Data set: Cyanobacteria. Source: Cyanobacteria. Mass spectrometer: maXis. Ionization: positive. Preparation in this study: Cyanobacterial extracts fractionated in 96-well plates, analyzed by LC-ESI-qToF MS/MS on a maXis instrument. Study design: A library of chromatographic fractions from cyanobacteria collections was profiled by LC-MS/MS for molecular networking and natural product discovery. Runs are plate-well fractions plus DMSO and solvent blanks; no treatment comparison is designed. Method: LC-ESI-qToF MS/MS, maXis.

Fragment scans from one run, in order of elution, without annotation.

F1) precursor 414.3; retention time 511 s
m/z 173.7 (I=38)
m/z 203.7 (I=38)
m/z 214.2 (I=103)
m/z 226.2 (I=55)
m/z 232.2 (I=98)
m/z 242.2 (I=218)
m/z 243.2 (I=82)
m/z 260.2 (I=60)
m/z 269.5 (I=39)
m/z 270.2 (I=999)
m/z 271.2 (I=151)
m/z 271.4 (I=46)
m/z 272.3 (I=51)
m/z 288.3 (I=185)
m/z 289.3 (I=62)
m/z 371.2 (I=66)
m/z 396.3 (I=40)
m/z 414.4 (I=150)

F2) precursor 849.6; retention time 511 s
m/z 63.0 (I=27)
m/z 182.0 (I=26)
m/z 227.0 (I=43)
m/z 242.2 (I=36)
m/z 257.4 (I=29)
m/z 267.2 (I=23)
m/z 270.2 (I=192)
m/z 271.2 (I=59)
m/z 349.1 (I=36)
m/z 399.3 (I=31)
m/z 436.3 (I=30)
m/z 436.3 (I=999)
m/z 437.3 (I=355)
m/z 438.3 (I=68)
m/z 502.8 (I=23)
m/z 503.1 (I=24)
m/z 770.8 (I=26)
m/z 808.0 (I=31)

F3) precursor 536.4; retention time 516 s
m/z 194.9 (I=94)
m/z 227.0 (I=78)
m/z 266.0 (I=70)
m/z 288.9 (I=70)
m/z 359.2 (I=78)
m/z 371.2 (I=73)
m/z 389.3 (I=71)
m/z 398.9 (I=85)
m/z 423.2 (I=75)
m/z 431.2 (I=71)
m/z 437.3 (I=76)
m/z 450.3 (I=70)
m/z 450.4 (I=79)
m/z 471.2 (I=79)
m/z 521.3 (I=85)
m/z 536.3 (I=111)
m/z 536.4 (I=999)
m/z 536.6 (I=119)

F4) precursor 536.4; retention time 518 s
m/z 127.1 (I=51)
m/z 180.1 (I=57)
m/z 229.9 (I=47)
m/z 341.1 (I=49)
m/z 423.9 (I=48)
m/z 436.3 (I=81)
m/z 438.3 (I=55)
m/z 451.3 (I=82)
m/z 471.8 (I=47)
m/z 490.3 (I=48)
m/z 493.1 (I=49)
m/z 497.3 (I=47)
m/z 504.3 (I=54)
m/z 533.3 (I=81)
m/z 533.4 (I=79)
m/z 533.8 (I=130)
m/z 534.3 (I=126)
m/z 536.4 (I=999)

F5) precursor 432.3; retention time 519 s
m/z 141.1 (I=15)
m/z 149.0 (I=15)
m/z 159.1 (I=14)
m/z 172.5 (I=15)
m/z 214.2 (I=24)
m/z 227.0 (I=47)
m/z 234.1 (I=15)
m/z 285.8 (I=14)
m/z 286.0 (I=15)
m/z 326.3 (I=15)
m/z 333.7 (I=17)
m/z 352.7 (I=16)
m/z 404.8 (I=17)
m/z 415.3 (I=15)
m/z 430.3 (I=18)
m/z 430.4 (I=16)
m/z 432.3 (I=15)
m/z 432.3 (I=999)

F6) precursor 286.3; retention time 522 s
m/z 70.5 (I=28)
m/z 115.3 (I=28)
m/z 135.0 (I=30)
m/z 149.4 (I=28)
m/z 155.1 (I=28)
m/z 204.6 (I=27)
m/z 211.1 (I=36)
m/z 220.9 (I=78)
m/z 221.1 (I=28)
m/z 229.9 (I=28)
m/z 235.7 (I=33)
m/z 243.2 (I=35)
m/z 245.1 (I=28)
m/z 268.3 (I=38)
m/z 273.6 (I=32)
m/z 283.0 (I=26)
m/z 284.3 (I=101)
m/z 286.3 (I=999)

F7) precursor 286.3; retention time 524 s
m/z 113.6 (I=30)
m/z 134.0 (I=28)
m/z 152.0 (I=30)
m/z 163.9 (I=28)
m/z 220.9 (I=29)
m/z 220.9 (I=42)
m/z 225.2 (I=31)
m/z 226.9 (I=70)
m/z 233.1 (I=28)
m/z 238.3 (I=27)
m/z 243.9 (I=28)
m/z 254.3 (I=28)
m/z 268.3 (I=37)
m/z 273.2 (I=30)
m/z 274.2 (I=30)
m/z 284.3 (I=100)
m/z 286.2 (I=34)
m/z 286.3 (I=999)

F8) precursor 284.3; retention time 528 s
m/z 97.1 (I=14)
m/z 100.0 (I=12)
m/z 102.1 (I=13)
m/z 103.7 (I=12)
m/z 103.7 (I=12)
m/z 111.1 (I=13)
m/z 138.2 (I=13)
m/z 172.2 (I=13)
m/z 202.0 (I=14)
m/z 227.2 (I=13)
m/z 236.7 (I=12)
m/z 252.8 (I=13)
m/z 259.2 (I=13)
m/z 262.1 (I=12)
m/z 265.3 (I=18)
m/z 282.3 (I=18)
m/z 284.3 (I=999)
m/z 284.5 (I=15)

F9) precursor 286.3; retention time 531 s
m/z 55.2 (I=43)
m/z 81.7 (I=37)
m/z 88.0 (I=36)
m/z 97.1 (I=33)
m/z 116.3 (I=34)
m/z 160.1 (I=33)
m/z 203.0 (I=36)
m/z 215.2 (I=34)
m/z 220.9 (I=65)
m/z 253.7 (I=36)
m/z 266.0 (I=36)
m/z 267.2 (I=36)
m/z 276.2 (I=33)
m/z 284.1 (I=34)
m/z 284.3 (I=847)
m/z 286.2 (I=45)
m/z 286.3 (I=51)
m/z 286.3 (I=999)

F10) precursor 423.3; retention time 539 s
m/z 200.1 (I=91)
m/z 209.2 (I=89)
m/z 218.9 (I=54)
m/z 260.1 (I=80)
m/z 288.9 (I=98)
m/z 293.1 (I=63)
m/z 296.2 (I=86)
m/z 331.2 (I=66)
m/z 339.0 (I=105)
m/z 367.2 (I=71)
m/z 370.8 (I=71)
m/z 375.7 (I=97)
m/z 380.9 (I=63)
m/z 385.2 (I=61)
m/z 420.4 (I=70)
m/z 421.3 (I=52)
m/z 423.3 (I=48)
m/z 423.3 (I=999)

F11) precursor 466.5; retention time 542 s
m/z 117.8 (I=32)
m/z 197.1 (I=25)
m/z 229.1 (I=29)
m/z 242.3 (I=48)
m/z 351.8 (I=25)
m/z 364.3 (I=27)
m/z 365.2 (I=28)
m/z 385.9 (I=29)
m/z 393.9 (I=29)
m/z 433.2 (I=27)
m/z 463.3 (I=34)
m/z 463.8 (I=25)
m/z 464.2 (I=27)
m/z 464.3 (I=27)
m/z 466.4 (I=34)
m/z 466.5 (I=999)
m/z 466.7 (I=26)
m/z 466.8 (I=52)

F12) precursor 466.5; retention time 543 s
m/z 45.5 (I=46)
m/z 169.3 (I=38)
m/z 183.0 (I=35)
m/z 216.9 (I=38)
m/z 235.1 (I=35)
m/z 258.9 (I=35)
m/z 262.9 (I=41)
m/z 303.1 (I=48)
m/z 319.2 (I=41)
m/z 330.2 (I=48)
m/z 330.8 (I=42)
m/z 388.4 (I=35)
m/z 427.2 (I=37)
m/z 461.0 (I=39)
m/z 466.3 (I=42)
m/z 466.5 (I=999)
m/z 466.6 (I=51)
m/z 466.8 (I=44)
